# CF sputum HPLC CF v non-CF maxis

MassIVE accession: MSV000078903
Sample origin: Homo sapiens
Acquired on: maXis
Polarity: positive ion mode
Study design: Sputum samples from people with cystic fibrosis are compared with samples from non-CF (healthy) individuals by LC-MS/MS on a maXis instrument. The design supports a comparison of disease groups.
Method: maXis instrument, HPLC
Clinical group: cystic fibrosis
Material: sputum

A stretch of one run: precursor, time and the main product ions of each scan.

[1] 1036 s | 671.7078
ProductMz;intensity
166.0887;5
263.1392;100
264.1425;24
323.1669;8
414.2031;4
415.2262;7
443.2495;12

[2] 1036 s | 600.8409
ProductMz;intensity
116.0708;100
117.0728;17
120.0818;17
133.0598;12
155.0820;9
159.0953;10
173.1288;8
212.1025;9
215.1388;21
226.1172;20
227.0976;13
229.1216;14
229.1522;10
243.1324;22
244.1292;12
263.1391;12
286.1764;41
297.1902;21
298.1917;9
314.2080;8
323.1694;11
325.1862;23
341.1819;13
358.1619;8
362.1690;9
371.1901;11
382.2105;25
420.2254;11
421.2137;9
430.7330;15
431.2372;13
438.2343;8
444.2584;24
472.2523;52
473.2566;26
535.2878;11

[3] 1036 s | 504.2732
ProductMz;intensity
104.0521;10
120.0792;13
129.1055;15
132.1008;14
136.0774;16
147.1121;14
166.0872;13
169.0955;11
171.1125;10
173.1268;13
187.1048;11
197.0908;20
201.1244;100
202.1265;20
203.1329;10
213.1655;10
214.1187;27
228.1363;10
229.1184;39
229.1529;25
230.0757;17
242.1463;10
243.1332;24
246.1441;23
263.1406;18
265.1156;97
266.1198;15
278.1554;13
294.1435;11
298.1406;10
329.1440;22
341.2165;11
389.2144;11
397.2057;18
417.2463;11
502.3084;13

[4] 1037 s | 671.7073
ProductMz;intensity
229.1532;6
263.1386;100
264.1409;16
323.1704;7
326.1708;9
443.2492;17
444.2531;6
554.2816;8

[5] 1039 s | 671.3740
ProductMz;intensity
212.1405;6
229.1534;5
263.1394;100
264.1408;24
265.1488;5
323.1728;6
326.1697;7
414.2014;6
415.2317;5
443.2493;35
444.2528;15
455.2151;4
554.2813;11

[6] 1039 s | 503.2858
ProductMz;intensity
129.1034;15
159.0905;18
166.0875;18
169.0979;15
171.1145;19
173.1293;17
185.1651;28
187.1070;15
197.0943;24
197.1287;24
199.1825;15
201.1230;100
213.1606;18
214.1197;72
215.1217;21
228.1339;15
229.1179;25
229.1579;36
230.0765;28
241.0832;18
242.1537;20
243.1335;31
261.1441;20
263.1389;23
265.1183;21
270.1822;20
277.1152;14
278.1515;20
300.1917;17
312.1219;16
329.1467;47
341.2178;28
370.1263;19
397.2115;33
398.2112;14
417.2430;33

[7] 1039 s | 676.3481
ProductMz;intensity
120.0799;6
129.1010;8
136.0771;5
157.1346;15
158.1375;5
166.0838;8
185.1283;18
201.1253;4
203.1396;5
211.1445;4
213.0862;7
227.0994;5
229.1575;6
230.0801;15
233.1627;4
243.1312;5
254.1486;5
263.1391;100
264.1417;24
299.1721;13
310.1031;6
327.1299;4
343.1584;6
368.1934;4
371.1514;6
378.1641;14
397.1701;4
414.1986;22
415.1988;11
443.2484;6
444.2453;5
460.2242;4
463.2210;5
492.2106;8

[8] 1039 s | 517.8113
ProductMz;intensity
102.0568;38
110.0731;18
120.0805;72
129.1017;21
132.1014;25
136.0760;20
155.1197;13
159.0921;15
171.1133;24
173.1276;100
174.1283;13
182.0801;13
185.1319;15
197.1295;18
200.1377;14
201.0874;66
201.1221;68
205.0971;18
215.1385;60
219.0992;31
225.1179;15
229.1146;14
229.1536;20
233.1465;12
243.1355;15
244.1297;17
251.1194;13
254.1474;14
263.1387;24
276.0408;65
277.1165;55
279.1708;16
283.1407;16
290.1771;17
300.1901;15
403.2400;12

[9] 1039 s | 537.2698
ProductMz;intensity
102.0542;8
104.0530;10
120.0802;100
121.0834;16
129.1014;17
132.1042;9
136.0755;18
155.0793;8
166.0853;11
177.1061;7
183.1513;9
195.0753;7
197.1300;12
200.1852;7
201.0827;7
201.1214;9
211.1428;10
213.0856;8
215.1381;19
231.0979;39
233.1645;11
234.1632;8
235.1085;8
241.0847;12
243.1362;11
244.1336;10
259.0925;22
260.0926;8
263.1382;10
265.1235;7
277.1288;7
279.1692;16
280.1734;8
295.1640;7
342.1505;9
427.2139;7

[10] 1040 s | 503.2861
ProductMz;intensity
102.0562;21
120.0829;24
132.1007;30
136.0734;24
166.0867;36
185.1651;23
186.1229;31
187.1082;23
197.0918;30
197.1281;19
201.1231;100
202.1236;21
213.0855;25
213.1597;26
214.1193;37
215.1369;32
227.1014;17
227.1807;17
229.1190;21
229.1533;30
230.0778;23
241.0816;25
243.1341;96
261.1415;19
263.1403;34
270.1832;22
277.1182;17
288.2020;30
300.1927;33
313.2240;23
329.1443;51
330.1503;23
341.2199;30
370.1241;24
397.2079;37
414.2349;18

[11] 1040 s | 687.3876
ProductMz;intensity
167.0810;15
169.1342;14
183.1470;13
187.0690;13
197.1279;32
203.1405;12
211.1434;15
215.1386;11
229.1552;41
242.1510;14
244.0914;42
255.1327;10
284.1629;23
286.1759;100
287.1797;14
301.1147;16
302.1711;47
315.1314;12
327.1306;36
345.1414;28
354.1401;11
370.2116;14
372.1520;65
373.1543;11
373.2394;13
399.2591;11
401.2372;12
423.2198;13
429.1233;13
440.2163;26
457.2394;14
458.2384;17
485.2361;31
486.2370;13
491.2578;13
588.3036;19

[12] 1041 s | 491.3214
ProductMz;intensity
102.0553;23
120.0814;16
132.1023;12
155.0822;19
166.0863;12
171.1124;9
173.1326;9
197.1029;10
197.1308;12
200.1413;16
201.1230;51
203.1390;100
215.1422;15
225.0969;23
228.1354;10
229.1181;30
242.1472;9
243.1332;57
244.0928;13
256.1288;13
261.1515;10
263.1399;70
264.1422;14
268.1624;12
279.1700;11
284.1238;57
285.1299;14
297.2120;14
300.1511;12
325.7200;18
358.1556;13
369.2119;15
383.2764;10
397.2055;23
398.2139;9
486.2526;27

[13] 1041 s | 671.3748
ProductMz;intensity
120.0797;6
187.0740;5
187.1085;8
212.1382;10
215.1372;6
227.1046;12
229.1522;8
263.1047;5
263.1389;100
264.1418;18
265.1459;6
278.1531;4
323.1670;8
326.1717;16
330.1561;4
378.1708;5
414.1967;6
415.2324;4
425.2405;4
428.1721;4
443.2500;82
444.2533;15
445.2580;8
455.2133;9
554.2839;27
555.2930;8
556.2803;4
585.3059;7
668.4106;5

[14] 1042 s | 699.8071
ProductMz;intensity
120.0814;21
132.1013;36
167.0803;15
187.1113;13
201.1219;25
215.1384;12
229.1176;20
229.1550;30
230.0777;19
231.1656;36
239.1015;14
245.0958;12
254.1114;16
256.1636;15
259.0909;16
313.1566;16
325.1983;13
339.1648;14
353.1784;13
357.2095;15
358.1250;13
360.1558;15
360.2155;19
400.2212;100
401.2300;18
415.2540;75
416.2586;13
417.2611;15
425.2316;15
442.2605;22
472.2588;15
502.2827;27
512.1949;13
513.2998;12
584.7045;19
697.3283;13

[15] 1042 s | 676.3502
ProductMz;intensity
116.0711;9
120.0805;12
129.1025;10
132.1018;14
136.0728;9
157.1332;13
159.0745;19
166.0867;9
185.1272;35
187.1404;12
201.1243;8
203.1376;12
212.1034;16
215.1387;25
226.1226;8
227.1025;12
228.1558;8
229.1548;9
230.0809;9
243.1317;9
254.1465;15
263.1388;100
264.1410;15
283.1408;8
290.1693;8
299.1713;15
300.1902;10
327.1727;9
378.1655;9
397.1815;8
414.1978;24
443.2463;8
445.2532;8
460.2205;12
463.2219;8
476.2137;14

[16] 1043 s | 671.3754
ProductMz;intensity
120.0796;10
187.1077;13
201.1249;5
203.1024;5
217.1357;4
227.1035;14
229.1130;5
229.1548;12
230.1196;6
233.1103;5
251.1145;5
263.1387;100
264.1430;19
284.1367;6
305.0475;4
312.1596;4
323.1655;13
326.1690;9
327.1779;5
415.2362;10
425.2433;6
429.2241;5
430.2105;5
433.2031;5
437.2056;4
440.2103;5
443.2508;82
444.2536;39
445.2619;4
446.2291;5
455.2145;10
488.2693;6
554.2822;21
555.2902;6
585.3069;6
586.2928;7

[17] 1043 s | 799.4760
ProductMz;intensity
132.1034;16
187.0733;18
187.1073;77
201.1302;14
213.1575;27
215.1383;25
229.1167;14
230.1089;14
263.1425;20
264.1445;13
272.1622;17
284.1977;17
288.1541;76
289.1624;19
300.1563;79
356.1758;15
357.1857;14
383.2296;14
385.2107;15
399.2251;100
400.2274;27
401.2350;36
415.2237;17
484.3104;18
500.2689;64
500.3096;24
501.2727;18
512.3058;88
513.3113;28
514.2896;29
568.3309;20
585.3652;16
586.3652;16
595.3432;21
613.3536;98
614.3550;54

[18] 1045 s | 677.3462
ProductMz;intensity
131.0839;10
132.1021;22
159.0751;13
166.0872;10
201.1207;23
203.1394;51
209.1572;13
215.1379;35
229.1209;11
231.1637;14
251.1219;20
263.1383;100
264.1428;25
279.1118;15
290.1679;55
291.1697;18
298.1835;11
300.1057;10
324.2260;10
356.6967;11
362.1691;12
378.1625;18
403.2555;15
447.2073;17
463.2213;35
465.2004;16
473.2079;13
475.1805;14
476.2096;24
477.0010;11
503.2414;11
511.2218;14
512.2173;18
540.1940;10
546.2302;13
669.2614;21

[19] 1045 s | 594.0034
ProductMz;intensity
116.0704;12
118.0856;17
120.0822;15
129.1025;100
132.1040;12
136.0739;14
156.0767;61
159.0902;23
166.0868;14
189.1237;12
200.1036;40
212.1413;13
215.1385;11
223.1083;12
229.1201;21
229.1535;20
230.1513;27
231.1549;12
233.1670;11
243.1335;12
244.0852;11
263.1382;22
264.1407;15
273.1535;13
295.1114;19
301.1571;11
303.1402;16
318.1795;12
329.1454;12
345.1791;11
376.2185;11
378.1689;11
382.1881;11
394.1704;14
426.2371;37
575.2659;15

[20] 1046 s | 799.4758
ProductMz;intensity
187.1076;61
215.1378;8
229.1527;6
263.1405;10
272.1617;6
284.1981;11
288.1557;50
296.1977;7
300.1551;58
301.1573;10
302.1597;6
314.2082;12
330.1651;6
371.2275;11
385.2030;7
399.2238;96
400.2258;18
401.2332;15
482.2574;11
484.3108;9
500.2705;35
501.2738;12
512.3054;63
513.3110;20
514.2850;29
515.2903;13
568.3367;6
569.3347;9
585.3612;12
586.3636;8
595.3433;26
596.3441;12
613.3553;100
614.3602;37
615.3616;11
670.3665;8

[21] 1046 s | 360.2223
ProductMz;intensity
92.0979;5
95.8988;5
96.0818;9
98.0248;5
100.0399;7
110.0732;9
115.0871;6
120.0784;25
127.0545;6
132.1059;5
136.0751;7
138.0914;13
141.1016;23
142.0485;5
142.1057;7
144.0818;6
148.1180;6
155.0793;5
156.1011;32
157.1070;8
159.0925;8
170.0591;6
183.1121;17
184.0966;18
187.1415;7
197.1360;7
201.1240;100
202.1238;9
226.1033;5
229.1554;8
230.1179;5
245.0758;6
265.1144;6
279.1596;5
288.1419;6
308.1369;5

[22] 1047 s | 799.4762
ProductMz;intensity
187.0704;6
187.1075;59
215.1368;9
229.1530;6
284.1968;9
288.1560;43
289.1606;7
296.1945;6
300.1556;46
314.2074;10
371.2291;7
383.2266;9
397.2797;8
399.2239;97
400.2256;27
401.2030;9
401.2398;14
402.2451;7
413.2393;7
482.2613;9
484.3130;7
500.2701;22
501.2725;9
506.2970;6
512.3065;48
513.3068;12
514.2848;14
515.2974;6
568.3331;9
585.3575;12
586.3665;8
595.3427;14
596.3438;7
613.3542;100
614.3571;31
615.3600;7

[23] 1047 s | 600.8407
ProductMz;intensity
116.0716;100
120.0809;12
129.1019;9
132.1000;16
136.0772;10
175.0706;8
182.0801;14
215.1389;13
226.1182;21
229.1175;9
229.1542;27
243.1329;10
263.1372;28
286.1753;37
297.1938;30
318.1785;9
323.1707;10
325.1863;22
333.6840;23
341.1849;26
354.1764;10
359.1680;17
382.2118;23
382.7119;11
420.2170;12
430.7368;13
431.2394;11
438.2361;14
444.2660;20
445.2600;12
454.2701;10
472.2555;38
473.2557;11
479.2612;9
503.3000;9
535.2830;11

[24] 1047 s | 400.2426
ProductMz;intensity
98.0622;5
110.0742;10
120.0813;18
130.0842;5
132.1006;11
136.0778;5
141.0666;5
143.1173;13
155.0848;5
159.0775;32
160.0811;6
166.0859;10
169.0965;5
171.1113;10
185.1290;5
185.1652;8
187.0698;23
187.1077;100
188.1106;13
199.1059;6
201.1255;8
213.1580;10
215.1425;11
217.0796;5
231.1711;5
243.0933;5
268.1154;5
270.1063;6
270.1449;5
272.1615;9
288.1537;11
300.1552;39
301.1609;8
314.1832;5
326.2453;5
398.1971;6

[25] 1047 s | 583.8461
ProductMz;intensity
101.0700;23
116.0703;25
118.0863;49
119.0543;16
120.0805;36
129.1054;19
132.1021;43
136.0770;23
159.0897;18
166.0869;17
183.0771;28
189.1247;100
200.1050;95
201.1236;17
214.1161;23
215.1399;67
229.1560;33
279.1337;20
299.1703;29
300.1563;21
317.1819;47
325.1846;29
343.2325;16
357.2068;26
371.2310;28
413.2140;37
425.7450;27
427.2275;19
453.2479;50
456.2384;17
489.7697;17
498.3019;19
524.2773;22
525.2886;19
526.2968;68
527.2999;18

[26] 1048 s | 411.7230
ProductMz;intensity
103.0546;11
120.0809;96
129.0668;8
129.1035;13
130.0632;21
132.0800;10
132.1025;14
136.0782;8
144.0812;9
159.0913;100
160.0930;10
166.0865;91
167.0887;10
185.0935;8
186.1232;7
187.0844;40
187.1078;42
187.1394;10
197.1244;12
213.1586;9
227.1037;12
229.1181;9
229.1569;10
241.0783;8
244.0905;15
256.1326;9
263.1388;7
270.1626;11
300.1532;10
315.1683;14
326.1827;10
335.1379;23
352.1631;10
354.1770;9
372.1867;24
373.1892;10

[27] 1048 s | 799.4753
ProductMz;intensity
187.0712;10
187.1070;56
188.1093;11
199.1060;9
215.1405;14
229.1568;20
245.1393;9
284.1947;14
288.1544;28
289.1570;11
296.1995;9
300.1552;47
301.1526;12
314.2072;11
371.2290;9
383.2264;11
397.2836;13
399.2216;100
400.2270;30
401.2303;16
455.2531;10
466.3061;9
482.2603;11
500.2665;29
500.3042;26
501.2751;13
501.3149;13
512.3087;44
513.3110;25
514.2834;13
585.3618;13
587.3363;10
595.3466;28
613.3553;91
614.3557;38
615.3640;9

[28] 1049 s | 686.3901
ProductMz;intensity
120.0809;16
132.1024;7
161.0737;8
189.0684;11
197.1291;16
215.1393;10
216.0986;9
217.0797;15
227.0628;7
229.1543;100
230.1569;21
233.1658;11
235.0929;9
244.0921;40
245.0968;8
261.1622;9
286.1759;20
301.1121;9
302.1716;7
318.1122;12
318.1817;21
319.1819;7
327.1297;90
328.1292;18
342.2407;8
345.1400;89
346.1426;11
371.1906;7
430.2229;6
440.2148;52
441.2134;12
449.2181;7
456.1772;10
458.2260;12
491.2452;6
588.3022;10

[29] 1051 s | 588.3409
ProductMz;intensity
120.0810;61
132.1030;16
157.1331;56
185.1276;40
187.0719;14
187.1443;13
189.1214;22
199.1812;14
201.1203;25
203.1012;15
215.1397;61
216.1422;13
228.1367;19
229.1532;19
233.1655;100
234.1683;18
242.1547;18
243.1352;26
244.0923;16
245.1864;15
261.1602;72
262.1637;19
263.1383;20
328.2010;13
343.1681;22
344.1677;15
346.0905;13
357.1715;15
390.2030;24
455.2715;15
456.2435;24
460.2511;25
504.2568;13
573.3399;24
574.3326;19
575.3207;19

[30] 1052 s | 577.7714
ProductMz;intensity
102.0557;11
104.0532;31
120.0662;100
129.1010;11
132.1029;12
133.0601;15
145.0979;30
157.1331;97
173.0907;43
185.1267;36
191.1020;64
192.1061;14
203.0874;12
215.1393;14
217.1179;23
229.1543;14
230.1189;13
240.0960;11
245.1339;35
263.1405;14
268.1644;12
279.1277;12
298.1148;11
300.1552;28
302.0920;12
322.1461;13
327.1745;10
332.1272;12
334.1784;15
358.2122;11
405.1739;12
415.1772;12
425.2356;17
433.1707;14
502.1915;11
544.2090;12
